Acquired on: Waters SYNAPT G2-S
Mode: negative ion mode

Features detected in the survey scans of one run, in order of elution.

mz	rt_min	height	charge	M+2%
569.834	12.45	2.4e2	-	-
225.000	12.45	2.2e2	-	-
652.775	12.45	1.9e2	-	-
836.679	12.45	1.4e2	-	-
824.801	12.51	6.0e2	-	-
796.709	12.51	2.8e2	-	-
789.779	12.51	2.6e2	-	-
710.739	12.51	2.3e2	-	-
183.006	12.51	2.3e2	-	-
532.796	12.51	2.2e2	-	-
233.972	12.51	2.1e2	-	-
358.847	12.51	1.5e2	-	-
213.015	12.59	7.3e2	-	-
138.020	12.59	3.9e2	-	-
246.036	12.59	3.1e2	-	-
460.863	12.59	3.0e2	-	-
560.800	12.59	2.6e2	-	-
144.046	12.59	2.4e2	-	-
537.883	12.59	1.9e2	-	-
364.868	12.65	5.0e2	-	-
804.724	12.65	4.2e2	-	-
737.746	12.65	1.2e2	-	-
389.160	12.73	5.7e2	-	-
128.929	12.73	5.4e2	-	-
209.079	12.73	4.5e2	-	-
491.357	12.73	2.5e2	-	-
448.831	12.73	2.4e2	-	-
181.993	12.73	1.5e2	-	-
808.836	12.73	1.4e2	-	-
835.773	12.73	1.4e2	-	-
444.887	12.73	1.4e2	-	-
178.051	12.78	1.2e3	-	-
706.810	12.78	3.6e2	-	-
197.963	12.78	2.6e2	-	-
356.160	12.78	2.6e2	-	-
180.924	12.78	2.3e2	-	-
228.903	12.78	2.3e2	-	-
820.699	12.78	2.2e2	-	-
267.954	12.78	1.7e2	-	-
842.732	12.78	1.6e2	-	-
